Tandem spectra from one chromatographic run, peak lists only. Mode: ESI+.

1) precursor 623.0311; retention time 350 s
mass: [623.0320,540.0045,477.9851,558.0155,475.9897,393.9635,455.9837,413.9706,541.0076,415.9660,331.9450,427.3526,147.0217,621.4053]
intensity: [100,89,36,25,21,20,16,12,10,9,9,9,9,8]

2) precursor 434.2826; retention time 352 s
mass: [221.0982,203.1606,222.1053,189.1469,121.0750,109.0742,331.1782,159.0938,105.0424,431.3103,133.0779,184.0528,123.0039,147.0943]
intensity: [100,17,12,11,10,10,9,8,7,7,7,7,6,6]

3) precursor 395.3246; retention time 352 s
mass: [211.1306,251.1648,253.1806,157.0782,197.1138,159.0941,185.1127,171.0965,69.0363,199.1307,213.1466,169.0797,237.1488,209.1148]
intensity: [100,94,85,73,62,57,53,52,52,51,51,42,41,41]

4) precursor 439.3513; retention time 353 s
mass: [203.1614,191.1602,189.1447,135.0927,149.1095,204.1650,205.1776,119.0596,121.0751,133.0767,147.0932,161.1104,107.0578,163.1263]
intensity: [100,53,47,28,21,20,19,17,16,16,16,15,15,14]

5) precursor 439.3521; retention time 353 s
mass: [203.1618,191.1606,189.1446,204.1645,149.1102,135.0926,147.0943,205.1767,133.0770,121.0751,107.0579,109.0737,201.1456,163.1266]
intensity: [100,51,43,20,19,18,18,17,17,16,14,14,13,12]

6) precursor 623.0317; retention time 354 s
mass: [623.0314,540.0045,477.9856,558.0152,393.9628,455.9822,475.9904,413.9709,415.9667,331.9436,541.0068,351.9521,289.9310,457.9799]
intensity: [100,85,33,28,20,18,18,12,11,10,9,8,7,6]

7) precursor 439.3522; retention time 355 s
mass: [203.1619,191.1607,189.1450,147.0939,135.0929,121.0750,133.0772,205.1773,204.1655,119.0597,149.1099,107.0580,109.0741,95.0569]
intensity: [100,60,44,25,24,21,21,20,19,17,17,16,16,15]

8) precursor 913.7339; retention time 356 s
mass: [439.3510,411.3569,191.1613,249.1702,203.1625,440.3562,184.0535,481.2924,412.3600,192.1646,393.3428,189.1436,205.1778,163.1273]
intensity: [100,94,85,43,38,38,29,29,28,19,14,12,12,11]

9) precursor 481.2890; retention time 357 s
mass: [481.2885,355.2161,356.2199,479.3096,168.0446,383.3228,373.2252,140.0461,357.2216,431.3464,167.0512,151.0523]
intensity: [100,43,12,9,4,2,2,1,1,1,1,1]

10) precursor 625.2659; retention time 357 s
mass: [622.0287,625.2657,623.0314,538.2557,540.0049,565.2441,566.2476,539.2608,477.9853,521.2524,558.0146,393.9630,455.9846,466.2313]
intensity: [100,28,24,17,14,11,7,6,6,5,5,4,3,3]

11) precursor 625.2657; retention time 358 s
mass: [622.0285,623.0317,625.2655,538.2543,540.0038,565.2429,566.2480,539.2594,477.9854,558.0141,521.2531,466.2324,393.9644,475.9882]
intensity: [100,25,24,16,16,11,7,7,5,5,5,4,4,4]

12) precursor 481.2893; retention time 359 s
mass: [481.2890,355.2164,168.0452,356.2195,479.3096,140.0475,478.3362,373.2267,153.0675,383.3227,169.0482,167.0497,165.0692,357.2209]
intensity: [100,46,14,13,7,6,3,3,2,2,2,1,1,1]

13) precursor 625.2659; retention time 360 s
mass: [622.0285,623.0313,625.2651,540.0035,538.2549,565.2424,477.9856,623.2493,566.2474,539.2601,558.0153,393.9634,521.2519,466.2326]
intensity: [100,25,22,14,12,9,6,6,5,4,4,4,4,3]

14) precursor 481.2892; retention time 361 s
mass: [481.2882,355.2154,478.3348,168.0447,479.3419,140.0478,356.2181,167.0489,166.0288,184.0525,153.0700,207.0825,137.0344,138.0317]
intensity: [100,61,32,29,22,19,12,6,5,5,4,4,4,4]

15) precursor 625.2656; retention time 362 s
mass: [622.0285,623.0321,540.0042,477.9860,623.2505,558.0143,475.9883,393.9639,455.9826,625.2629,541.0076,413.9723,331.9438,415.9671]
intensity: [100,24,14,5,5,4,4,3,3,3,3,2,2,2]

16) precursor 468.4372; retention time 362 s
mass: [368.3450,311.2839,468.4365,453.3323,369.3483,328.3107,102.0631,312.2880,465.3326,123.0912,454.3322,466.3341,95.0569,435.3178]
intensity: [100,64,45,36,31,20,12,11,11,10,8,5,5,4]

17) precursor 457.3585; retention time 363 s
mass: [455.3483,421.3397,437.3365,439.3495,439.3151,422.3440,189.1454,161.1103,121.0744,369.3060,193.1040,109.0740,165.1053,438.3379]
intensity: [100,25,19,11,11,9,9,8,8,8,8,6,6,6]

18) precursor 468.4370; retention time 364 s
mass: [368.3442,311.2835,468.4352,453.3292,369.3497,328.3107,312.2894,454.3347,102.0632,465.3312,135.0922,466.3387,109.0733,370.3521]
intensity: [100,65,59,49,25,17,17,17,15,8,6,5,5,5]

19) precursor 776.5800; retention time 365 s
mass: [184.0539,599.5020,615.4965,758.5723,185.0576,600.5057,616.4997,759.5790,776.5822,773.4912,773.5544]
intensity: [100,11,10,7,7,6,5,3,2,2,2]

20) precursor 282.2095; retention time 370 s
mass: [282.2097,134.0721,211.1178,210.1103,135.0755,170.0751]
intensity: [100,81,10,10,9,2]

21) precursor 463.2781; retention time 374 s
mass: [463.2774,355.2164,356.2200,133.0756,159.0959,105.0425,131.0231,161.1109,461.3555,95.0570,147.0957,145.0773,427.3519,165.0704]
intensity: [100,37,8,2,2,2,2,2,1,1,1,1,1,1]

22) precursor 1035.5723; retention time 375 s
mass: [593.2758,1035.5693,594.2788,1002.5676,1003.5781,969.5738,259.1551,595.2787,591.2637,970.5787,561.2631,1004.5759,489.2043,184.0537]
intensity: [100,38,38,30,18,14,13,9,9,9,8,6,6,5]

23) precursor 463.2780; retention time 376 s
mass: [463.2779,355.2159,356.2198,373.2280,357.2203,461.3185,131.0218,95.0565]
intensity: [100,40,9,2,1,1,1,1]

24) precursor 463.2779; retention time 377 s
mass: [463.2782,355.2166,356.2201,131.0223,95.0560,373.2292,145.0782,461.3530,445.3217,140.0464,147.0938,133.0760,168.0439,121.0737]
intensity: [100,36,9,2,2,2,1,1,1,1,1,1,1,1]

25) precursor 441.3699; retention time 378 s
mass: [219.1576,177.1438,220.1617,175.1283,161.1113,233.1742,149.1097,439.3130,191.1615,95.0566,121.0753,178.1474,107.0578,109.0736]
intensity: [100,32,17,10,9,9,7,7,7,7,6,6,6,6]

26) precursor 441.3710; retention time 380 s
mass: [219.1579,177.1444,220.1608,175.1277,233.1752,109.0745,201.1457,149.1084,95.0564,161.1106,133.0770,121.0751,137.1102,159.0946]
intensity: [100,32,18,14,11,9,9,8,8,7,7,7,6,6]

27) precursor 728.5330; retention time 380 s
mass: [184.0541,276.2194,548.4663,260.2225,514.4598,294.2320,272.2455,261.2107,549.4714,532.4667,530.4515,364.3134,247.1896,259.1919]
intensity: [100,65,37,36,22,21,19,18,18,15,15,14,13,13]

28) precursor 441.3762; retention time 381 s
mass: [219.1579,177.1438,220.1610,175.1283,233.1752,201.1454,161.1109,121.0751,107.0580,178.1472,135.0918,439.3529,191.1602,119.0594]
intensity: [100,43,19,11,10,7,6,6,6,6,5,4,4,4]

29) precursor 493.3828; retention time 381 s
mass: [493.3823,355.2159,491.3538,356.2194,451.3141,373.2277,184.0527,491.3992,268.2888,147.0937,109.0769,296.3175,95.0562,463.2737]
intensity: [100,59,9,9,7,5,5,4,4,4,4,3,3,3]

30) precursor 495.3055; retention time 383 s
mass: [495.3051,493.3831,355.2159,356.2200,493.3268,268.2881,493.2892,296.3180,451.3161,373.2326,163.0525,357.2269,269.2886,463.2795]
intensity: [100,39,29,9,7,6,5,4,3,2,2,2,2,2]

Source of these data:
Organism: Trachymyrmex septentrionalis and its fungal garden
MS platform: impact HD
Extract: dichloromethane:methanol 2:1
Material: fungus garden
Latitude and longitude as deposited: 39.92 N, 74.52 W
Study: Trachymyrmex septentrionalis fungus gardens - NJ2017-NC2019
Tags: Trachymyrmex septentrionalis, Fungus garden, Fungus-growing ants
